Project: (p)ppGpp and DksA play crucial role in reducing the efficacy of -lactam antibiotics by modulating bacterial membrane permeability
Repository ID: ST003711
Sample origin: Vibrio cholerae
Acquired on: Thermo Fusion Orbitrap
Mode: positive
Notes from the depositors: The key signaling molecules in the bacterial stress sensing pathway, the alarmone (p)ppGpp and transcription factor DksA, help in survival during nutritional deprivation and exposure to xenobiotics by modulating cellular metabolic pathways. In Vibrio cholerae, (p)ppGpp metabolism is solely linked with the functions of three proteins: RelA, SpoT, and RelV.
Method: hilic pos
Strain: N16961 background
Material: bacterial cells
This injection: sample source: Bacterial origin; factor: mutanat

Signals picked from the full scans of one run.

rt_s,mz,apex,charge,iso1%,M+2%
135,977.0854,9.8e3,-,-,-
135,550.5620,8.4e3,-,-,-
135,606.5613,8.2e3,-,-,-
135,578.5621,8.0e3,-,-,-
135,343.0419,7.8e3,-,-,-
135,362.5549,6.9e3,-,-,-
135,314.5442,6.9e3,-,-,-
135,528.5548,6.8e3,-,-,-
135,605.5625,6.4e3,-,-,-
135,708.0352,5.2e3,-,-,-
137,603.0664,5.5e4,-,-,-
137,472.5555,5.2e4,-,-,-
137,495.0629,4.8e4,-,-,-
137,471.5570,4.7e4,-,-,-
137,870.0796,4.5e4,-,-,-
137,473.5540,4.1e4,-,-,-
137,549.0647,4.0e4,-,-,-
137,417.5552,3.4e4,-,-,-
137,420.5507,3.1e4,-,-,-
137,819.0738,3.0e4,-,-,-
137,723.5319,3.0e4,-,-,-
137,722.5329,2.8e4,-,-,-
137,367.5475,2.6e4,-,-,-
137,337.0515,2.5e4,-,-,-
137,500.0546,2.2e4,-,-,-
137,394.0489,2.1e4,-,-,-
137,714.5636,2.0e4,1,61,-
137,823.0674,1.9e4,-,-,-
137,712.5674,1.8e4,-,-,-
137,875.5717,1.7e4,1,87,51
137,873.5746,1.7e4,-,-,-
137,610.0562,1.7e4,-,-,-
137,291.0382,1.7e4,-,-,-
137,475.5512,1.7e4,1,37,-
137,551.5601,1.6e4,-,-,-
137,555.5546,1.4e4,1,54,-
137,310.5501,1.3e4,-,-,-
137,318.3156,1.3e4,-,-,-
137,286.0441,1.2e4,-,-,-
137,659.0641,1.1e4,-,-,-
137,815.0788,9.6e3,-,-,-
137,484.0187,9.0e3,-,-,-
137,927.0770,8.6e3,-,-,-
137,198.0642,8.5e3,-,-,-
137,713.2984,6.7e3,-,-,-
139,181.0376,6.6e4,-,-,-
139,232.0438,6.5e4,-,-,-
139,723.0521,5.9e4,-,-,-
139,442.0597,5.6e4,1,18,-
139,656.0697,5.0e4,1,10,-
139,344.0414,4.4e4,-,-,-
139,450.0479,4.4e4,-,-,-
139,366.5490,4.2e4,-,-,-
139,664.0577,3.6e4,-,-,-
139,234.0409,3.0e4,-,-,-
139,821.0702,2.7e4,-,-,-
139,71.0372,2.7e4,-,-,-
139,981.0787,2.5e4,-,-,-
139,341.0452,2.5e4,-,-,-
139,565.5207,2.5e4,1,59,-
139,713.5665,2.3e4,-,-,-
139,869.0807,2.1e4,-,-,-
139,505.0482,2.1e4,-,-,-
139,872.5758,1.9e4,-,-,-
139,978.0831,1.8e4,-,-,-
139,525.5589,1.7e4,-,-,-
139,90.0608,1.5e4,-,-,-
139,711.5685,1.3e4,-,-,-
139,725.0498,1.3e4,-,-,-
139,469.5599,1.3e4,-,-,-
139,601.0690,1.1e4,-,-,-
139,524.5604,1.1e4,-,-,-
139,526.5574,1.1e4,-,-,-
139,284.0472,8.0e3,-,-,-
139,183.0347,7.9e3,-,-,-
139,870.5785,7.8e3,-,-,-
139,981.5786,6.3e3,-,-,-
139,346.0385,6.1e3,-,-,-
139,399.0418,5.9e3,-,-,-
139,672.9109,5.7e3,-,-,-
139,431.0155,5.6e3,-,-,-
139,343.0057,4.9e3,-,-,-
140,230.0467,5.2e4,-,-,-
140,194.0701,2.1e4,-,-,-
140,196.0671,2.0e4,-,-,-
140,73.0343,1.2e4,-,-,-
140,249.0703,1.2e4,-,-,-
140,288.0412,8.8e3,-,-,-
140,930.0721,5.0e3,-,-,-
140,251.0674,4.7e3,-,-,-
142,560.5280,1.7e4,-,-,-
142,519.9865,8.7e3,-,-,-
142,415.9773,5.8e3,-,-,-
142,235.1190,5.1e3,-,-,-
144,212.2373,7.8e3,-,-,-
146,712.5123,5.7e4,1,40,-
146,738.9510,1.6e4,-,-,-
146,792.5744,1.5e4,-,-,-
146,574.9866,1.4e4,-,-,-
146,193.1084,1.4e4,-,-,-
